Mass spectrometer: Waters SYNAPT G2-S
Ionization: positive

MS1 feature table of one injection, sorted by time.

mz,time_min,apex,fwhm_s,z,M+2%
447.030,5.46,5.2e2,6,-,-
608.026,5.47,4.6e2,6,-,-
1113.523,5.48,3.6e2,3,1,-
389.037,5.49,5.0e2,2,-,-
445.030,5.52,5.1e2,4,-,-
342.026,5.52,3.6e2,3,-,-
395.029,5.53,3.7e2,2,-,-
472.535,5.53,4.4e2,1,-,-
551.033,5.53,3.7e2,1,-,-
1192.026,5.54,4.8e2,2,1,-
556.025,5.54,4.3e2,3,-,-
498.032,5.55,3.9e2,1,-,-
495.040,5.56,5.6e2,2,-,-
1194.021,5.56,4.9e2,2,-,-
606.024,5.56,5.3e2,2,-,-
660.030,5.59,7.4e2,13,-,-
717.023,5.60,5.9e2,3,-,-
471.534,5.60,4.8e2,1,-,-
550.034,5.61,5.4e2,11,-,-
498.030,5.61,3.9e2,3,-,-
450.025,5.61,6.9e2,4,-,-
1196.026,5.61,4.4e2,4,-,-
609.033,5.62,3.7e2,2,-,-
556.025,5.62,3.8e2,2,-,-
714.019,5.63,4.5e2,1,-,-
1192.038,5.63,4.0e2,2,-,-
150.105,5.63,4.7e2,3,-,-
604.032,5.63,4.6e2,3,-,-
550.029,5.63,3.6e2,2,-,-
716.024,5.64,5.4e2,2,-,-
658.032,5.65,6.7e2,2,-,-
551.033,5.65,3.9e2,1,-,-
608.035,5.65,3.9e2,1,-,-
472.532,5.66,4.2e2,3,-,-
709.034,5.66,5.2e2,4,-,-
611.022,5.66,3.7e2,3,-,-
656.037,5.66,3.7e2,7,-,-
554.024,5.67,4.0e2,2,-,-
710.034,5.67,5.1e2,5,-,-
608.023,5.67,4.1e2,2,-,-
471.532,5.68,4.1e2,3,-,-
498.030,5.68,4.2e2,1,-,-
608.028,5.69,4.2e2,4,-,-
336.037,5.69,4.0e2,2,-,-
395.027,5.70,4.6e2,3,-,-
445.031,5.70,5.0e2,9,-,-
472.527,5.70,3.7e2,3,-,-
471.529,5.71,4.6e2,2,-,-
606.033,5.71,4.4e2,3,-,-
550.039,5.71,4.9e2,4,-,-
551.036,5.71,4.6e2,3,-,-
1194.038,5.74,4.9e2,1,-,-
554.031,5.76,5.9e2,2,-,-
553.030,5.76,5.3e2,6,-,-
608.023,5.76,4.7e2,2,-,-
471.531,5.76,3.9e2,2,-,-
1194.022,5.76,3.9e2,2,-,-
393.030,5.76,7.4e2,5,-,-
717.024,5.76,5.9e2,3,-,-
336.035,5.76,3.8e2,2,-,-
1198.023,5.76,3.6e2,1,-,-
709.036,5.77,3.7e2,1,-,-
500.028,5.77,4.8e2,1,-,-
445.035,5.78,4.9e2,1,-,-
709.034,5.80,5.0e2,2,-,-
603.035,5.80,6.2e2,10,-,-
473.530,5.81,3.7e2,1,-,-
505.022,5.82,4.0e2,5,-,-
445.034,5.83,5.1e2,3,-,-
450.024,5.84,6.7e2,3,-,-
716.029,5.85,4.7e2,1,-,-
606.029,5.85,6.9e2,3,-,-
1194.024,5.85,5.4e2,1,-,-
445.030,5.85,3.6e2,2,-,-
472.530,5.86,4.6e2,2,-,-
336.035,5.86,4.6e2,2,-,-
1196.021,5.86,4.3e2,3,-,-
609.025,5.87,7.1e2,4,-,-
1192.031,5.87,3.7e2,3,-,-
1194.028,5.87,4.7e2,2,-,-
150.105,5.88,4.1e2,4,-,-
658.036,5.88,5.8e2,2,-,-
656.036,5.88,4.6e2,3,-,-
505.019,5.88,4.3e2,2,-,-
608.027,5.89,4.7e2,6,-,-
553.029,5.89,5.2e2,2,-,-
447.028,5.90,5.2e2,5,-,-
389.035,5.90,4.0e2,7,-,-
498.030,5.92,3.9e2,3,-,-
471.536,5.93,3.7e2,3,-,-
604.035,5.93,3.7e2,5,-,-
1190.028,5.93,3.6e2,3,-,-
554.032,5.96,4.9e2,4,-,-
662.024,5.96,6.7e2,1,-,-
717.028,5.96,3.9e2,1,-,-
472.528,5.97,4.2e2,2,-,-
500.028,5.99,4.9e2,2,-,-
550.034,6.00,5.1e2,4,-,-
1194.026,6.00,4.8e2,2,-,-
710.029,6.00,3.8e2,3,-,-
710.037,6.01,4.2e2,3,-,-
471.533,6.01,3.9e2,1,-,-
473.530,6.01,3.9e2,2,-,-
1192.036,6.01,4.1e2,2,-,-
603.040,6.02,4.6e2,1,-,-
389.038,6.02,3.7e2,1,-,-
552.034,6.03,6.3e2,1,-,-
709.036,6.03,4.4e2,2,-,-
498.035,6.03,3.7e2,3,-,-
393.033,6.03,4.0e2,3,-,-
604.035,6.04,3.8e2,1,-,-
1194.035,6.05,4.0e2,1,-,-
1194.022,6.06,4.5e2,3,-,-
656.037,6.06,3.6e2,4,-,-
603.032,6.07,6.1e2,1,-,-
550.031,6.07,5.2e2,2,-,-
710.030,6.07,4.1e2,3,-,-
608.027,6.08,4.7e2,1,-,-
500.028,6.08,4.9e2,1,-,-
336.037,6.08,4.6e2,1,-,-
450.025,6.09,6.7e2,5,-,-
716.024,6.09,5.2e2,12,-,-
660.033,6.09,5.2e2,1,-,-
500.035,6.09,4.2e2,1,-,-
445.031,6.09,6.6e2,2,-,-
606.030,6.09,6.2e2,5,-,-
658.023,6.10,3.6e2,1,-,-
609.028,6.11,5.0e2,6,-,-
553.029,6.11,3.9e2,2,-,-
550.036,6.11,5.8e2,1,-,-
717.028,6.12,3.9e2,2,-,-
710.031,6.13,3.8e2,1,-,-
710.039,6.13,3.5e2,1,-,-
471.531,6.13,5.8e2,1,-,-
472.530,6.14,4.0e2,6,-,-
1196.021,6.14,3.7e2,4,-,-
393.030,6.17,6.5e2,18,-,-
505.024,6.17,4.4e2,3,-,-
1192.032,6.18,3.7e2,2,-,-
608.030,6.19,3.9e2,3,-,-
389.036,6.19,3.8e2,3,-,-
447.029,6.19,5.1e2,3,-,-
150.105,6.19,4.7e2,2,-,-
550.036,6.19,4.2e2,4,-,-
556.026,6.21,4.4e2,1,-,-
710.031,6.21,4.0e2,3,-,-
442.041,6.22,6.9e2,1,-,-
445.031,6.22,6.0e2,3,-,-
391.037,6.22,5.0e2,2,-,-
551.031,6.22,3.9e2,2,-,-
395.027,6.23,3.9e2,3,-,-
709.036,6.23,3.9e2,4,-,-
1196.024,6.25,4.5e2,5,-,-
604.032,6.25,3.8e2,4,-,-
553.030,6.25,3.8e2,3,-,-
603.031,6.27,6.5e2,2,-,-
710.035,6.28,5.4e2,2,-,-
608.027,6.28,4.6e2,2,-,-
717.021,6.29,5.4e2,1,-,-
471.532,6.29,5.2e2,1,-,-
150.105,6.29,5.3e2,2,-,-
716.023,6.30,6.2e2,2,-,-
658.032,6.30,6.8e2,9,-,-
709.035,6.31,4.3e2,3,-,-
662.026,6.31,4.9e2,12,-,-
395.025,6.32,4.1e2,2,-,-
498.032,6.33,4.4e2,1,-,-
606.031,6.33,6.1e2,2,-,-
1196.031,6.33,4.4e2,3,1,-
603.035,6.34,6.3e2,3,-,-
551.030,6.34,3.8e2,2,-,-
1192.030,6.34,4.4e2,10,-,-
717.023,6.35,5.4e2,11,-,-
500.028,6.35,4.2e2,5,-,-
716.018,6.35,4.3e2,3,-,-
608.029,6.36,4.7e2,3,-,-
714.037,6.36,3.5e2,3,-,-
712.041,6.39,3.8e2,2,-,-
336.036,6.39,5.6e2,3,-,-
1196.026,6.40,4.1e2,4,-,-
709.036,6.40,3.8e2,4,-,-
445.031,6.41,6.9e2,2,-,-
710.035,6.41,5.0e2,4,-,-
447.027,6.42,5.1e2,2,-,-
472.532,6.42,4.1e2,2,-,-
553.029,6.42,4.7e2,2,-,-
604.035,6.43,4.0e2,5,-,-
664.028,6.44,3.8e2,1,-,-
1034.027,6.46,6.0e2,1,-,-
556.024,6.46,3.9e2,5,-,-
656.034,6.47,3.9e2,2,-,-
611.016,6.48,4.2e2,1,1,-
473.526,6.48,3.6e2,1,1,-
606.030,6.49,6.2e2,3,-,-
604.032,6.49,4.9e2,1,-,-
608.025,6.49,4.8e2,2,-,-
1192.032,6.49,4.5e2,1,-,-
445.028,6.49,4.0e2,2,-,-
709.036,6.50,3.6e2,1,-,-
551.033,6.51,4.9e2,1,-,-
